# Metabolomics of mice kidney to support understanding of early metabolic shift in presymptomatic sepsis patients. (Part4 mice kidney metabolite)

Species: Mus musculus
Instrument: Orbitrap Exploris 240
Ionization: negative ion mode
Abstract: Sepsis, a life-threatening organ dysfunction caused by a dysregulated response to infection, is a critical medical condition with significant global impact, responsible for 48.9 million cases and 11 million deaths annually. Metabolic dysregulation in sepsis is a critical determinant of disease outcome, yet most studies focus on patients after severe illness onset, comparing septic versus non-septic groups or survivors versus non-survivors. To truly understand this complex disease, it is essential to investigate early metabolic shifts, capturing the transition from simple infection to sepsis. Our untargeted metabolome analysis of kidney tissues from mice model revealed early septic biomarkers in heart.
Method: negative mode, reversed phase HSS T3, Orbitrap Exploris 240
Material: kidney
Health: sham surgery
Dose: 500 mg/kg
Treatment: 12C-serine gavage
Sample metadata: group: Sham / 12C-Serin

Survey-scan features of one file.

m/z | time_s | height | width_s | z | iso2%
347.832 | 5 | 4.9e4 | 14 | - | -
221.842 | 7 | 1.3e5 | 13 | - | -
219.845 | 8 | 2.1e5 | 14 | - | -
169.925 | 8 | 8.9e4 | 17 | - | -
159.897 | 8 | 5.5e4 | 13 | - | -
129.867 | 9 | 1.3e5 | 13 | - | -
148.879 | 9 | 9.1e4 | 13 | - | -
199.805 | 9 | 6.3e4 | 8 | - | -
255.822 | 9 | 6.1e4 | 10 | - | -
184.957 | 9 | 6.1e4 | 18 | - | -
161.850 | 9 | 2.1e5 | 11 | - | -
197.808 | 9 | 1.2e5 | 9 | - | -
257.819 | 9 | 5.4e4 | 9 | - | -
230.843 | 9 | 4.8e4 | 11 | - | -
163.847 | 10 | 2.1e5 | 12 | - | -
209.834 | 10 | 1.9e5 | 11 | - | -
195.811 | 10 | 1.0e5 | 10 | - | -
123.878 | 10 | 8.2e4 | 14 | - | -
165.844 | 10 | 8.0e4 | 10 | - | -
224.895 | 10 | 6.6e4 | 15 | - | -
228.846 | 10 | 6.1e4 | 10 | - | -
145.881 | 10 | 5.8e4 | 13 | - | -
187.874 | 12 | 1.6e5 | 13 | - | -
167.928 | 12 | 2.7e5 | 16 | - | -
219.863 | 12 | 1.6e5 | 13 | - | -
213.915 | 12 | 1.5e5 | 17 | - | -
143.884 | 13 | 7.3e4 | 13 | - | -
122.894 | 13 | 6.2e4 | 14 | - | -
238.875 | 14 | 7.7e4 | 13 | - | -
242.887 | 14 | 5.5e4 | 14 | - | -
219.951 | 14 | 5.4e4 | 17 | - | -
334.880 | 14 | 5.2e4 | 14 | - | -
91.912 | 15 | 1.0e5 | 14 | - | -
213.873 | 15 | 8.4e4 | 14 | - | -
252.916 | 15 | 7.3e4 | 55 | - | -
133.907 | 15 | 1.3e5 | 55 | - | -
150.983 | 15 | 8.2e4 | 25 | - | -
233.931 | 16 | 1.5e5 | 54 | - | -
117.936 | 16 | 6.2e4 | 11 | - | -
143.935 | 17 | 1.6e5 | 47 | - | -
232.931 | 17 | 6.7e4 | 33 | - | -
348.859 | 17 | 2.4e5 | 44 | - | -
465.787 | 17 | 2.2e5 | 24 | 1 | 15
196.941 | 17 | 1.1e5 | 40 | - | -
654.720 | 17 | 6.0e4 | 10 | 1 | -
512.794 | 17 | 5.7e4 | 11 | - | -
188.941 | 17 | 5.3e4 | 27 | - | -
229.937 | 17 | 4.7e4 | 14 | - | -
98.907 | 18 | 3.3e5 | 9 | - | -
136.910 | 18 | 2.3e5 | 13 | - | -
326.830 | 18 | 1.9e5 | 9 | - | -
308.864 | 18 | 1.8e5 | 8 | - | -
102.934 | 18 | 1.2e5 | 40 | - | -
197.940 | 18 | 1.1e5 | 35 | - | -
236.929 | 18 | 1.0e5 | 54 | - | -
498.785 | 18 | 9.4e4 | 16 | - | -
554.720 | 18 | 8.8e4 | 10 | - | -
611.718 | 18 | 8.6e4 | 9 | 1 | 23
262.858 | 18 | 7.3e4 | 6 | - | -
334.864 | 18 | 6.0e4 | 9 | - | -
92.920 | 18 | 6.0e4 | 9 | - | -
330.887 | 18 | 5.7e4 | 11 | - | -
189.932 | 18 | 5.7e4 | 12 | - | -
100.953 | 18 | 5.7e4 | 12 | - | -
172.938 | 18 | 4.9e4 | 31 | - | -
339.838 | 18 | 4.7e4 | 14 | - | -
180.900 | 19 | 2.9e5 | 18 | - | -
656.715 | 19 | 2.7e5 | 10 | 1 | -
307.856 | 19 | 2.6e5 | 22 | - | -
344.866 | 19 | 2.6e5 | 14 | 1 | 22
154.947 | 19 | 1.7e5 | 42 | - | -
494.790 | 19 | 1.7e5 | 10 | 1 | 41
144.943 | 19 | 1.5e5 | 16 | - | -
349.868 | 19 | 1.1e5 | 6 | - | -
362.875 | 19 | 1.1e5 | 10 | 1 | -
100.905 | 19 | 1.0e5 | 10 | - | -
274.859 | 19 | 1.0e5 | 39 | - | -
138.907 | 19 | 7.5e4 | 11 | - | -
121.913 | 19 | 7.4e4 | 9 | - | -
199.936 | 19 | 7.3e4 | 32 | - | -
148.919 | 19 | 7.0e4 | 46 | - | -
482.790 | 19 | 6.9e4 | 10 | 1 | 75
138.860 | 19 | 6.8e4 | 21 | - | -
263.866 | 19 | 6.2e4 | 11 | - | -
342.871 | 19 | 5.4e4 | 15 | - | -
207.919 | 19 | 5.4e4 | 9 | - | -
298.835 | 19 | 5.3e4 | 8 | - | -
335.862 | 19 | 5.3e4 | 11 | - | -
147.939 | 19 | 5.2e4 | 13 | - | -
163.929 | 19 | 5.1e4 | 9 | - | -
104.929 | 19 | 5.0e4 | 19 | - | -
509.797 | 19 | 4.8e4 | 11 | - | -
408.789 | 19 | 4.7e4 | 10 | - | -
153.900 | 19 | 4.7e4 | 11 | - | -
556.719 | 19 | 4.7e4 | 9 | - | -
343.870 | 19 | 4.7e4 | 13 | - | -
100.904 | 19 | 4.7e4 | 10 | - | -
511.792 | 19 | 2.5e5 | 12 | - | -
145.941 | 19 | 8.4e4 | 16 | - | -
420.790 | 19 | 4.7e4 | 9 | - | -
416.797 | 20 | 1.0e5 | 16 | 1 | 36
188.933 | 20 | 8.5e4 | 16 | - | -
210.885 | 20 | 6.8e4 | 25 | - | -
270.866 | 20 | 5.3e4 | 13 | - | -
197.890 | 20 | 4.7e4 | 19 | - | -
170.941 | 21 | 3.2e5 | 44 | - | -
461.794 | 21 | 1.4e5 | 34 | - | -
200.933 | 21 | 7.9e4 | 43 | - | -
328.827 | 21 | 5.8e4 | 14 | - | -
159.869 | 22 | 1.2e5 | 27 | - | -
142.947 | 22 | 5.7e4 | 38 | - | -
159.887 | 22 | 5.3e4 | 15 | - | -
126.881 | 22 | 1.5e5 | 15 | - | -
334.838 | 22 | 1.1e5 | 25 | - | -
182.897 | 22 | 8.6e4 | 17 | - | -
453.786 | 22 | 8.3e4 | 40 | 1 | -
128.878 | 22 | 8.1e4 | 22 | - | -
178.880 | 22 | 6.3e4 | 22 | - | -
232.764 | 23 | 1.1e5 | 17 | - | -
230.766 | 23 | 7.7e4 | 14 | - | -
212.882 | 23 | 5.1e4 | 27 | - | -
234.761 | 26 | 7.3e4 | 19 | - | -
315.864 | 30 | 9.5e4 | 48 | - | -
463.794 | 32 | 1.1e5 | 44 | - | -
89.024 | 35 | 3.4e5 | 14 | - | -
187.874 | 41 | 1.8e5 | 36 | - | -
153.913 | 41 | 1.7e5 | 53 | - | -
129.936 | 41 | 1.3e5 | 13 | - | -
223.902 | 41 | 1.2e5 | 54 | - | -
143.884 | 41 | 8.7e4 | 37 | - | -
242.887 | 41 | 5.5e4 | 32 | - | -
220.909 | 42 | 6.0e4 | 44 | - | -
125.899 | 42 | 5.5e4 | 58 | - | -
141.913 | 42 | 5.3e4 | 36 | - | -
89.024 | 44 | 3.5e5 | 9 | - | -
103.920 | 44 | 5.0e4 | 54 | - | -
199.899 | 48 | 2.2e5 | 53 | - | -
189.871 | 48 | 1.5e5 | 36 | - | -
163.847 | 49 | 2.2e5 | 31 | - | -
129.867 | 49 | 1.5e5 | 32 | - | -
213.873 | 49 | 1.1e5 | 36 | - | -
148.879 | 49 | 9.9e4 | 31 | - | -
169.907 | 49 | 7.3e4 | 52 | - | -
145.881 | 49 | 6.4e4 | 35 | - | -
210.879 | 49 | 6.3e4 | 23 | - | -
157.863 | 49 | 5.3e4 | 36 | - | -
161.850 | 50 | 2.0e5 | 31 | - | -
238.875 | 50 | 1.2e5 | 31 | - | -
123.878 | 50 | 1.0e5 | 34 | - | -
255.822 | 50 | 6.4e4 | 19 | - | -
100.934 | 52 | 2.9e5 | 3 | - | -
129.936 | 52 | 2.6e5 | 8 | - | -
116.929 | 52 | 2.4e5 | 8 | - | -
219.863 | 52 | 1.9e5 | 34 | - | -
209.834 | 52 | 1.8e5 | 31 | - | -
173.926 | 52 | 1.1e5 | 4 | - | -
293.885 | 52 | 1.0e5 | 26 | - | -
352.853 | 52 | 8.8e4 | 50 | - | -
85.947 | 52 | 7.6e4 | 11 | - | -
165.844 | 52 | 7.4e4 | 22 | - | -
119.908 | 52 | 7.0e4 | 3 | - | -
158.908 | 52 | 5.8e4 | 36 | - | -
283.856 | 52 | 5.8e4 | 20 | - | -
155.910 | 52 | 5.5e4 | 54 | - | -
171.879 | 52 | 4.8e4 | 34 | - | -
123.902 | 54 | 1.7e5 | 42 | - | -
265.890 | 54 | 8.8e4 | 26 | - | -
275.919 | 54 | 8.8e4 | 28 | - | -
248.904 | 54 | 8.8e4 | 41 | - | -
89.024 | 55 | 3.9e5 | 5 | - | -
231.871 | 55 | 9.1e4 | 59 | - | -
138.907 | 55 | 5.5e4 | 11 | - | -
215.926 | 55 | 5.1e4 | 6 | - | -
246.965 | 55 | 4.9e4 | 16 | - | -
162.839 | 55 | 2.4e5 | 6 | - | -
229.874 | 55 | 2.4e5 | 59 | - | -
160.842 | 55 | 2.4e5 | 6 | - | -
126.881 | 55 | 1.5e5 | 7 | - | -
170.871 | 55 | 1.4e5 | 7 | - | -
172.868 | 55 | 1.1e5 | 6 | - | -
128.878 | 55 | 1.0e5 | 6 | - | -
187.861 | 55 | 9.1e4 | 5 | - | -
183.848 | 55 | 7.9e4 | 5 | - | -
212.882 | 55 | 5.6e4 | 6 | - | -
178.880 | 55 | 5.3e4 | 8 | - | -
153.900 | 55 | 5.3e4 | 6 | - | -
189.858 | 55 | 4.9e4 | 5 | - | -
275.880 | 55 | 4.8e4 | 44 | - | -
219.845 | 57 | 1.8e5 | 39 | - | -
164.836 | 57 | 7.1e4 | 6 | - | -
228.846 | 57 | 6.7e4 | 26 | - | -
265.851 | 57 | 4.9e4 | 39 | - | -
197.808 | 58 | 8.9e4 | 23 | - | -
195.811 | 58 | 7.4e4 | 26 | - | -
89.024 | 59 | 3.8e5 | 4 | - | -
257.819 | 59 | 5.3e4 | 31 | - | -
237.930 | 60 | 5.3e4 | 5 | - | -
402.917 | 61 | 4.1e5 | 3 | 1 | 32
131.984 | 61 | 3.5e5 | 3 | 1 | -
163.941 | 61 | 3.0e5 | 53 | - | -
386.939 | 61 | 2.6e5 | 3 | - | -
418.893 | 61 | 2.3e5 | 3 | 1 | 25
129.936 | 61 | 2.2e5 | 5 | - | -
179.936 | 61 | 2.1e5 | 54 | - | -
516.897 | 61 | 1.5e5 | 3 | 1 | 42
320.886 | 61 | 1.4e5 | 3 | - | -
289.949 | 61 | 1.3e5 | 3 | 1 | 25
275.906 | 61 | 1.3e5 | 4 | - | -
388.937 | 61 | 1.2e5 | 3 | 1 | -
387.940 | 61 | 1.2e5 | 3 | - | -
244.964 | 61 | 1.1e5 | 3 | 1 | 29
178.949 | 61 | 1.1e5 | 3 | - | -
532.874 | 61 | 1.1e5 | 3 | - | -
434.867 | 61 | 1.1e5 | 3 | - | -
173.926 | 61 | 9.0e4 | 5 | - | -
102.989 | 61 | 8.7e4 | 3 | - | -
262.930 | 61 | 7.7e4 | 3 | - | -
307.907 | 61 | 7.4e4 | 3 | - | -
548.849 | 61 | 7.3e4 | 3 | - | -
85.947 | 61 | 6.5e4 | 5 | - | -
205.936 | 61 | 6.3e4 | 52 | - | -
161.926 | 61 | 5.3e4 | 4 | - | -
312.917 | 61 | 5.2e4 | 3 | - | -
264.927 | 61 | 5.0e4 | 3 | - | -
304.871 | 62 | 4.2e5 | 3 | 1 | 54
302.874 | 62 | 3.5e5 | 3 | 1 | -
312.903 | 62 | 2.5e5 | 3 | - | -
314.900 | 62 | 1.9e5 | 3 | 1 | 58
154.933 | 62 | 1.2e5 | 3 | - | -
274.879 | 62 | 1.0e5 | 3 | - | -
340.946 | 62 | 1.0e5 | 3 | 1 | -
325.880 | 62 | 9.9e4 | 3 | - | -
276.876 | 62 | 9.8e4 | 3 | 1 | 73
303.913 | 62 | 9.7e4 | 25 | - | -
327.877 | 62 | 8.2e4 | 3 | - | -
110.943 | 62 | 8.0e4 | 4 | - | -
284.908 | 62 | 7.9e4 | 3 | - | -
144.904 | 62 | 7.8e4 | 4 | - | -
100.914 | 62 | 6.6e4 | 4 | - | -
145.941 | 62 | 6.6e4 | 17 | - | -
308.866 | 62 | 6.2e4 | 3 | - | -
268.913 | 62 | 5.8e4 | 3 | - | -
188.894 | 62 | 5.7e4 | 4 | - | -
102.911 | 62 | 5.6e4 | 4 | - | -
260.919 | 62 | 5.5e4 | 3 | - | -
317.886 | 62 | 5.2e4 | 3 | - | -
285.909 | 62 | 5.1e4 | 3 | - | -
156.930 | 62 | 5.1e4 | 4 | - | -
190.891 | 62 | 4.9e4 | 6 | - | -
112.940 | 62 | 4.7e4 | 4 | - | -
136.872 | 62 | 2.2e5 | 4 | - | -
134.875 | 62 | 1.8e5 | 4 | - | -
172.830 | 62 | 1.7e5 | 3 | - | -
294.880 | 62 | 1.5e5 | 4 | 1 | 51
180.862 | 62 | 9.9e4 | 4 | - | -
178.865 | 62 | 8.0e4 | 4 | - | -
138.869 | 62 | 6.5e4 | 4 | - | -
182.860 | 62 | 4.7e4 | 4 | - | -
170.833 | 63 | 3.1e5 | 3 | - | -
625.187 | 63 | 2.4e5 | 3 | - | -
168.836 | 63 | 2.1e5 | 2 | - | -
116.929 | 63 | 1.9e5 | 19 | - | -
174.829 | 63 | 7.2e4 | 3 | - | -
226.966 | 64 | 2.9e5 | 2 | - | -
161.093 | 64 | 2.4e5 | 3 | - | -
259.022 | 64 | 1.2e5 | 5 | - | -
121.913 | 64 | 2.9e5 | 2 | - | -
258.916 | 64 | 1.0e5 | 3 | - | -
242.944 | 64 | 9.8e4 | 4 | - | -
84.991 | 64 | 9.4e4 | 5 | - | -
241.060 | 64 | 7.3e4 | 3 | - | -
323.146 | 64 | 6.1e4 | 3 | - | -
145.098 | 65 | 3.3e5 | 3 | - | -
157.872 | 65 | 3.1e5 | 3 | - | -
328.880 | 65 | 1.9e5 | 3 | - | -
326.903 | 65 | 1.6e5 | 3 | - | -
394.890 | 65 | 1.2e5 | 3 | - | -
196.894 | 65 | 9.9e4 | 3 | - | -
176.936 | 66 | 4.0e5 | 3 | - | -
232.902 | 66 | 4.0e5 | 3 | - | -
130.958 | 66 | 2.8e5 | 3 | - | -
194.946 | 66 | 2.6e5 | 3 | - | -
98.974 | 66 | 1.6e5 | 3 | - | -
352.861 | 66 | 1.1e5 | 3 | - | -
410.864 | 66 | 9.5e4 | 3 | - | -
276.972 | 67 | 4.0e5 | 3 | - | -
250.994 | 67 | 3.7e5 | 2 | - | -
132.946 | 67 | 2.9e5 | 3 | - | -
228.965 | 67 | 2.5e5 | 3 | - | -
216.135 | 67 | 1.3e5 | 3 | - | -
136.910 | 67 | 1.2e5 | 3 | - | -
258.039 | 67 | 1.2e5 | 4 | - | -
138.860 | 67 | 1.1e5 | 6 | - | -
203.087 | 67 | 8.9e4 | 6 | - | -
120.012 | 68 | 4.1e5 | 3 | - | -
161.850 | 68 | 3.4e5 | 3 | - | -
209.834 | 68 | 3.3e5 | 3 | - | -
74.025 | 68 | 2.8e5 | 3 | - | -
127.870 | 68 | 1.8e5 | 5 | - | -
134.943 | 68 | 1.6e5 | 3 | - | -
201.071 | 68 | 1.4e5 | 5 | - | -
203.074 | 68 | 8.3e4 | 5 | - | -
260.125 | 68 | 6.1e4 | 5 | - | -
257.982 | 68 | 3.9e5 | 2 | - | -
163.847 | 68 | 3.6e5 | 3 | - | -
125.007 | 68 | 2.7e5 | 2 | - | -
79.958 | 68 | 2.5e5 | 3 | - | -
88.040 | 68 | 2.3e5 | 4 | - | -
221.984 | 68 | 2.1e5 | 3 | - | -
296.021 | 68 | 2.0e5 | 3 | - | -
291.049 | 68 | 1.8e5 | 3 | - | -
125.004 | 68 | 1.5e5 | 2 | - | -
165.844 | 68 | 1.4e5 | 3 | - | -
217.866 | 68 | 8.9e4 | 5 | - | -
266.088 | 68 | 7.1e4 | 8 | - | -
101.024 | 69 | 4.2e5 | 4 | - | -
133.014 | 69 | 3.8e5 | 4 | - | -
72.993 | 69 | 3.3e5 | 4 | - | -
157.014 | 69 | 3.0e5 | 3 | - | -
125.873 | 69 | 2.8e5 | 4 | - | -
71.014 | 69 | 2.3e5 | 3 | - | -
85.030 | 69 | 2.3e5 | 3 | - | -
191.067 | 69 | 2.1e5 | 3 | - | -
269.938 | 69 | 1.6e5 | 3 | - | -
239.844 | 69 | 1.4e5 | 2 | - | -
115.004 | 69 | 1.4e5 | 4 | - | -
215.869 | 69 | 1.3e5 | 5 | - | -
209.030 | 69 | 1.0e5 | 3 | - | -
223.932 | 69 | 8.2e4 | 3 | - | -
310.941 | 69 | 6.7e4 | 3 | - | -
146.961 | 69 | 5.5e4 | 10 | - | -
387.078 | 70 | 3.9e5 | 3 | - | -
178.815 | 70 | 2.9e5 | 3 | - | -
176.817 | 70 | 1.8e5 | 3 | - | -
205.035 | 70 | 1.8e5 | 7 | - | -
214.049 | 70 | 1.6e5 | 3 | - | -
149.046 | 70 | 1.4e5 | 3 | - | -
85.947 | 70 | 9.5e4 | 6 | - | -
168.981 | 70 | 7.4e4 | 3 | - | -
229.012 | 70 | 3.4e5 | 4 | - | -
129.936 | 70 | 2.6e5 | 7 | - | -
142.944 | 70 | 2.5e5 | 6 | - | -
177.913 | 70 | 1.4e5 | 5 | - | -
158.931 | 70 | 1.1e5 | 5 | - | -
218.078 | 70 | 1.0e5 | 3 | - | -
203.937 | 70 | 8.7e4 | 4 | - | -
161.057 | 70 | 8.4e4 | 4 | - | -
161.009 | 70 | 8.2e4 | 3 | - | -
316.081 | 70 | 6.8e4 | 3 | - | -
100.934 | 70 | 6.6e4 | 5 | - | -
246.146 | 70 | 5.8e4 | 3 | - | -
159.947 | 70 | 5.0e4 | 3 | - | -
217.120 | 71 | 2.2e5 | 3 | - | -
289.974 | 71 | 1.9e5 | 3 | - | -
221.903 | 71 | 1.5e5 | 3 | - | -
233.971 | 71 | 1.0e5 | 3 | - | -
196.029 | 71 | 6.5e4 | 3 | - | -
274.974 | 71 | 5.0e4 | 3 | - | -
307.115 | 72 | 2.4e5 | 3 | - | -
159.030 | 72 | 1.5e5 | 3 | - | -
274.141 | 72 | 1.1e5 | 5 | - | -
258.979 | 72 | 1.8e5 | 3 | - | -
202.084 | 72 | 1.8e5 | 3 | - | -
91.004 | 72 | 1.4e5 | 5 | - | -
119.054 | 72 | 8.2e4 | 3 | - | -
299.919 | 72 | 6.3e4 | 3 | - | -
129.019 | 73 | 2.9e5 | 7 | - | -
253.057 | 73 | 2.4e5 | 4 | - | -
398.099 | 73 | 2.2e5 | 2 | - | -
293.049 | 73 | 1.9e5 | 3 | - | -
147.030 | 73 | 1.6e5 | 4 | - | -
156.078 | 73 | 1.0e5 | 3 | - | -
203.087 | 73 | 9.8e4 | 6 | - | -
296.038 | 73 | 6.6e4 | 3 | - | -
245.971 | 74 | 3.7e5 | 4 | - | -
347.018 | 74 | 3.6e5 | 3 | - | -
315.081 | 74 | 3.1e5 | 3 | - | -
189.052 | 74 | 2.5e5 | 3 | - | -
286.974 | 74 | 2.3e5 | 3 | - | -
152.996 | 74 | 1.8e5 | 3 | - | -
302.101 | 74 | 1.7e5 | 3 | - | -
346.011 | 74 | 1.6e5 | 3 | - | -
331.056 | 74 | 1.4e5 | 3 | - | -
246.073 | 74 | 1.2e5 | 4 | - | -
147.043 | 74 | 1.2e5 | 3 | - | -
412.194 | 74 | 1.2e5 | 3 | - | -
168.028 | 74 | 1.0e5 | 3 | - | -
242.080 | 74 | 9.1e4 | 4 | - | -
319.984 | 74 | 6.1e4 | 3 | - | -
200.973 | 74 | 6.1e4 | 4 | - | -
154.947 | 74 | 5.9e4 | 10 | - | -
119.035 | 74 | 3.7e5 | 4 | - | -
71.014 | 74 | 3.4e5 | 4 | - | -
306.969 | 74 | 3.1e5 | 3 | - | -
161.046 | 74 | 2.8e5 | 6 | - | -
300.040 | 74 | 2.4e5 | 3 | - | -
322.083 | 74 | 2.1e5 | 3 | - | -
253.050 | 74 | 2.1e5 | 3 | - | -
259.105 | 74 | 6.4e4 | 4 | - | -
253.979 | 74 | 5.6e4 | 3 | - | -
